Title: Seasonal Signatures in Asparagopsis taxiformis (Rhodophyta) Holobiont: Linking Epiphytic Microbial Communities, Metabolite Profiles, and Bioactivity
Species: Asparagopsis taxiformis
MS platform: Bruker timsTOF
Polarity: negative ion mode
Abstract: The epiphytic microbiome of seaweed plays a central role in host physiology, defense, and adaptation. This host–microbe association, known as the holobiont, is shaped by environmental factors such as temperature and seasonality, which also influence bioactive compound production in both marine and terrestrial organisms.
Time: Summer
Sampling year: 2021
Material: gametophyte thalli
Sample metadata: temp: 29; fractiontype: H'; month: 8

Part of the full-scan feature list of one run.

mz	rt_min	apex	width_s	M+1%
685.5076	10.98	6.9e3	9	47
581.3580	10.98	6.5e3	86	-
611.3298	10.98	6.1e3	67	-
116.9285	11.02	1.3e5	51	-
509.3617	11.02	1.3e5	41	36
694.2700	11.02	1.0e5	13	29
677.5494	11.02	6.8e4	36	51
701.5938	11.02	6.8e4	59	-
239.0778	11.02	3.0e4	94	-
587.3393	11.02	2.7e4	47	42
653.4587	11.02	2.7e4	36	56
551.3627	11.02	1.9e4	61	41
443.2423	11.02	1.0e4	51	30
114.9341	11.02	7.0e3	50	-
611.4680	11.02	6.1e3	11	48
705.5804	11.02	6.0e3	36	47
821.6457	11.02	6.0e3	36	69
658.2882	11.02	5.8e3	15	33
817.5098	11.05	1.1e5	8	50
831.5247	11.05	6.4e4	8	50
741.4791	11.05	4.8e4	8	47
755.4948	11.05	2.7e4	8	47
807.4806	11.05	2.2e4	8	49
411.3840	11.05	1.7e4	8	39
453.2710	11.05	1.5e4	76	-
395.3895	11.05	1.2e4	21	32
839.5497	11.05	1.2e4	15	55
731.4482	11.05	1.2e4	9	44
648.3111	11.05	1.1e4	11	35
668.3182	11.05	9.3e3	11	31
771.5049	11.05	7.3e3	8	45
853.5667	11.05	6.6e3	17	50
662.3274	11.05	6.5e3	8	-
716.6097	11.05	6.0e3	81	51
552.4630	11.08	1.7e4	11	37
311.2956	11.11	3.1e5	7	-
619.2320	11.11	1.5e4	17	32
629.2610	11.11	1.1e4	19	38
735.5207	11.11	6.6e3	9	56
627.2627	11.11	6.1e3	20	39
767.4944	11.14	8.2e4	7	46
781.5101	11.14	4.4e4	7	48
757.4653	11.14	1.6e4	7	50
673.5081	11.14	1.1e4	7	37
583.2556	11.14	7.3e3	18	33
383.3530	11.14	7.1e3	15	29
554.4428	11.14	6.9e3	7	-
761.5778	11.14	5.7e3	75	-
337.3117	11.17	4.4e4	9	25
837.5361	11.17	1.9e4	18	50
491.3741	11.17	1.1e4	7	36
851.5513	11.17	1.1e4	19	-
505.3893	11.17	5.6e3	11	-
434.3085	11.20	1.2e4	7	-
609.4523	11.20	9.2e3	7	-
616.4794	11.20	5.5e3	12	-
801.5724	11.23	6.0e4	20	49
815.5881	11.23	2.9e4	22	54
436.8556	11.23	2.1e4	10	61
791.5417	11.23	1.5e4	22	60
411.3845	11.23	1.4e4	8	-
592.4347	11.23	1.4e4	15	48
602.4634	11.23	1.1e4	12	44
556.4583	11.23	1.0e4	12	34
485.3061	11.26	6.3e3	29	35
367.2998	11.28	1.1e4	23	33
843.5251	11.28	9.6e3	6	51
435.3843	11.28	7.8e3	10	31
460.3428	11.31	6.5e4	6	31
282.2803	11.34	2.0e4	11	24
594.4736	11.34	9.8e3	10	39
686.3079	11.36	1.7e5	11	32
353.3425	11.36	6.8e4	12	27
134.8946	11.36	1.3e4	32	-
700.3238	11.38	4.0e4	12	33
676.2786	11.38	6.7e3	11	31
997.6088	11.55	2.1e4	10	60
983.5935	11.55	2.0e4	10	58
937.5876	11.59	7.3e3	12	63
122.9695	11.65	1.4e4	14	-
643.4571	11.67	5.9e3	9	38
238.9121	11.71	1.8e4	14	-
118.9247	11.71	7.5e3	14	-
236.9161	11.73	3.4e4	14	-
566.4786	11.73	5.9e3	13	36
134.8947	11.75	1.5e4	22	-
276.8750	11.75	1.0e4	16	-
136.8918	11.75	5.8e3	19	-
116.9285	12.09	9.7e4	49	-
194.9060	12.09	3.4e4	55	-
117.9287	12.09	1.2e4	48	-
506.8326	12.14	9.2e3	22	-
206.9501	12.16	1.3e4	35	-
440.8608	12.16	1.3e4	23	-
612.7979	12.19	8.5e3	20	-
400.8684	12.21	3.3e4	22	8
294.9042	12.21	2.1e4	25	-
347.8868	12.21	8.6e3	20	-
367.8830	12.21	7.8e3	20	23
188.9395	12.23	3.0e4	38	-
334.8966	12.23	2.8e4	28	-
228.9321	12.23	2.0e4	35	-
144.9756	12.23	1.3e4	28	-
312.9145	12.23	1.0e4	31	-
100.9857	12.24	1.1e4	33	-
195.9061	12.24	5.9e3	50	-
122.9676	12.26	8.1e3	44	-
176.9359	13.05	1.1e4	39	-
206.9502	13.70	8.5e3	36	-
239.0779	13.72	3.1e4	9	16
261.0598	13.72	6.7e3	9	-
293.1762	13.76	5.3e4	6	20
236.1055	13.76	1.6e4	6	18
221.1548	13.76	9.8e3	6	-
294.9042	13.78	9.0e3	34	-
400.8683	13.80	7.5e3	29	-
188.9395	13.82	2.2e4	39	-
228.9321	13.82	1.3e4	35	-
334.8967	13.82	1.1e4	31	-
122.9677	13.82	7.5e3	42	-
235.1216	13.94	1.2e4	5	-
221.1549	13.94	6.2e3	7	-
329.2886	14.42	2.0e4	37	25
389.3096	14.42	1.0e4	34	-
408.2679	14.42	7.8e3	40	-
365.1644	14.44	9.7e3	30	-
305.1979	14.48	2.2e4	34	-
473.3853	14.48	1.2e4	31	40
407.2657	14.50	2.5e4	40	-
325.3116	14.51	2.2e4	16	21
443.2423	14.57	1.0e4	34	33
509.3621	14.58	5.7e3	32	-
205.1599	14.64	3.9e4	8	18
883.5568	14.67	8.2e3	21	-
227.2020	14.76	3.1e4	6	15
